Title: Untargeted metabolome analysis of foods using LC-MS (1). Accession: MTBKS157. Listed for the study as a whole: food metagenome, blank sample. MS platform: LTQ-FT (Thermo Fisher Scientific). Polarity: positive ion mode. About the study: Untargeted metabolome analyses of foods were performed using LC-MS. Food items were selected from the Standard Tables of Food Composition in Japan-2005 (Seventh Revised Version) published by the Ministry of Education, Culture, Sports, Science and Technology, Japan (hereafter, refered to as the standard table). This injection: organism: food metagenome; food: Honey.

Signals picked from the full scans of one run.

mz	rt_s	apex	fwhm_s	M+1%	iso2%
460.371	662	2.9e4	22	-	-
920.727	662	2.4e4	6	-	-
502.224	662	2.3e4	22	-	-
1434.421	662	2.2e4	10	164	-
1345.410	662	2.0e4	6	-	-
1233.829	662	1.9e4	10	-	-
1102.330	662	1.6e4	8	-	-
304.079	662	1.5e4	13	-	-
1183.357	662	1.5e4	6	149	-
1345.910	662	1.4e4	6	-	-
373.029	662	1.4e4	8	-	-
1110.318	663	7.4e4	10	80	-
1029.238	663	7.3e4	11	37	-
789.203	663	4.0e4	11	-	-
424.966	663	2.6e4	14	-	-
557.111	663	2.0e4	13	-	-
719.165	663	2.0e4	11	-	-
1044.246	663	1.4e4	12	-	-
1008.361	665	7.6e4	15	44	15
1332.470	665	4.0e4	12	46	-
414.160	665	3.1e4	17	-	-
1264.386	665	2.1e4	10	131	-
613.854	665	1.9e4	14	-	-
478.132	665	1.8e4	10	-	-
342.139	665	1.5e4	43	-	-
552.468	665	1.5e4	10	-	-
1180.879	665	1.3e4	8	115	-
435.172	666	5.1e4	14	-	-
883.234	666	4.9e4	14	44	-
1172.366	666	4.8e4	10	77	-
685.184	666	3.6e4	14	62	-
1381.043	666	3.2e4	48	-	-
1029.793	666	3.0e4	10	-	-
424.962	666	2.6e4	12	-	-
298.992	666	2.0e4	8	-	-
1100.351	666	1.6e4	14	-	-
875.805	666	1.5e4	8	-	-
1173.868	666	1.4e4	11	-	-
1343.427	666	1.4e4	12	-	-
846.309	668	6.2e4	14	36	-
1170.414	668	5.8e4	15	49	28
1404.489	668	5.4e4	12	54	-
604.157	668	4.6e4	12	37	-
1297.430	668	4.0e4	27	63	-
1091.340	668	3.5e4	11	106	-
973.277	668	3.0e4	14	-	-
1253.395	668	2.7e4	7	-	-
1477.494	668	2.6e4	15	60	-
502.236	668	2.2e4	12	-	-
1253.896	668	2.0e4	11	-	-
1011.313	668	1.6e4	11	-	-
1234.921	668	1.4e4	11	-	-
1443.932	668	1.4e4	8	-	-
252.106	670	4.4e4	19	-	-
1099.320	670	2.8e4	11	78	-
394.170	670	2.2e4	15	-	-
1153.890	670	1.9e4	11	-	-
1363.403	670	1.8e4	10	-	-
1262.905	670	1.4e4	12	-	-
689.211	672	6.6e4	12	21	-
432.171	672	4.3e4	11	-	-
856.242	672	2.6e4	11	66	-
1089.312	672	2.5e4	10	-	-
720.140	672	2.2e4	7	-	-
1018.294	672	2.2e4	12	-	-
991.252	672	1.8e4	15	-	-
472.166	672	1.7e4	12	-	-
441.180	672	1.4e4	14	-	-
904.315	674	6.9e4	9	41	-
1066.368	674	6.8e4	9	36	-
690.527	674	6.3e4	12	-	-
1228.423	674	5.2e4	9	49	-
310.113	674	2.4e4	11	-	-
743.261	674	2.1e4	17	-	-
1251.366	674	2.0e4	12	-	-
700.250	674	1.9e4	14	-	-
937.268	674	1.9e4	11	89	-
1138.388	674	1.7e4	15	-	-
1324.950	674	1.6e4	12	-	-
694.188	674	1.6e4	12	-	-
963.355	674	1.5e4	14	-	-
811.212	674	1.5e4	14	-	-
280.139	674	1.5e4	9	-	-
1189.437	674	1.4e4	16	-	-
1258.432	675	7.8e4	9	59	37
396.186	675	6.4e4	16	-	-
558.239	675	5.9e4	17	33	-
613.807	675	5.7e4	16	-	-
297.129	675	5.4e4	16	-	-
540.229	675	5.4e4	14	26	-
1371.409	675	5.1e4	14	47	22
788.267	675	4.8e4	10	-	-
976.334	675	3.7e4	10	60	-
944.346	675	3.1e4	14	-	-
882.285	675	2.6e4	10	-	-
1447.496	675	2.5e4	9	43	-
758.257	675	2.3e4	8	-	-
378.116	675	2.1e4	14	-	-
1390.476	675	2.0e4	12	76	-
602.229	675	1.9e4	19	-	-
460.376	675	1.8e4	17	-	-
960.954	675	1.7e4	51	-	-
815.277	677	7.6e4	10	33	-
613.800	677	6.2e4	19	-	-
789.167	677	5.1e4	21	-	-
927.260	677	4.1e4	16	-	-
596.203	677	3.8e4	6	-	-
394.591	677	3.4e4	13	-	-
428.176	677	3.1e4	17	-	-
920.692	677	2.8e4	19	-	-
502.205	677	2.6e4	19	-	-
1104.819	677	2.5e4	16	-	-
488.169	677	2.3e4	10	-	-
556.224	677	2.0e4	21	-	-
408.186	677	1.9e4	16	-	-
480.810	677	1.5e4	41	-	-
1243.921	677	1.5e4	12	-	-
626.214	679	7.0e4	10	23	-
440.176	679	6.1e4	19	-	-
459.182	679	5.7e4	24	-	-
1276.442	679	5.6e4	10	51	-
552.431	679	3.7e4	17	-	-
310.113	679	3.5e4	8	-	-
519.210	679	3.4e4	67	-	-
1225.352	679	3.2e4	12	47	-
1318.450	679	1.9e4	22	-	-
1438.493	679	1.6e4	8	-	-
1303.453	680	8.0e4	10	46	-
457.166	680	6.1e4	16	-	-
782.293	680	6.0e4	13	35	-
814.283	680	5.9e4	10	-	-
1063.297	680	5.9e4	12	38	-
1187.394	680	5.2e4	10	37	-
720.233	680	4.5e4	8	-	-
552.423	680	4.2e4	19	-	-
268.103	680	4.1e4	8	-	-
527.158	680	4.0e4	15	-	-
1169.384	680	3.7e4	15	62	-
1157.394	680	3.6e4	10	-	-
549.214	680	3.6e4	5	-	-
801.301	680	3.4e4	12	-	-
1319.449	680	2.8e4	8	-	-
458.151	680	2.6e4	21	-	-
1246.431	680	2.4e4	12	-	-
521.171	680	2.3e4	15	-	-
538.198	680	2.2e4	17	-	-
932.347	680	1.6e4	12	-	-
963.528	680	1.5e4	64	-	-
619.219	680	1.5e4	12	-	-
480.169	680	1.3e4	80	-	-
1084.379	682	4.6e4	10	51	-
491.172	682	3.9e4	15	-	-
266.122	682	3.9e4	21	-	-
813.298	682	3.5e4	12	-	-
989.321	682	3.4e4	14	-	-
801.274	682	3.2e4	8	-	-
770.293	682	3.1e4	10	-	-
1495.505	682	2.6e4	21	65	-
1188.424	682	2.4e4	8	-	-
751.769	682	2.1e4	73	-	-
613.689	682	2.1e4	67	-	-
532.136	682	1.9e4	12	-	-
1333.956	682	1.9e4	27	-	-
1171.901	682	1.6e4	13	-	-
502.197	682	1.6e4	7	-	-
516.847	682	1.3e4	77	-	-
1026.373	684	7.5e4	12	47	-
503.161	684	6.3e4	20	23	-
552.439	684	3.4e4	22	-	-
654.209	684	3.4e4	9	-	-
1031.328	684	3.4e4	10	-	-
394.586	684	2.7e4	9	-	-
343.123	684	2.5e4	7	-	-
1269.374	684	2.4e4	7	42	-
921.329	684	2.3e4	9	-	-
1252.427	684	2.1e4	20	-	-
519.584	684	2.0e4	65	-	-
1151.372	684	1.8e4	12	-	-
464.161	684	1.7e4	12	-	-
516.229	684	1.6e4	81	81	-
517.219	684	1.5e4	37	-	-
1142.380	685	8.0e4	9	31	-
506.179	685	3.8e4	17	-	-
901.245	685	3.0e4	12	-	-
471.182	685	2.7e4	12	-	-
1342.457	685	2.1e4	35	109	-
703.195	685	2.0e4	9	-	-
869.274	685	1.7e4	11	-	-
448.537	685	1.5e4	77	-	-
310.113	685	1.4e4	17	-	-
397.074	685	1.3e4	31	-	-
1107.324	687	7.0e4	10	43	-
665.214	687	5.6e4	29	31	-
827.267	687	5.4e4	16	38	-
613.824	687	3.8e4	25	-	-
1261.428	687	3.3e4	10	86	-
418.155	687	3.2e4	26	-	-
620.240	687	2.8e4	12	-	-
1128.405	687	2.5e4	9	-	-
521.172	687	2.1e4	14	-	-
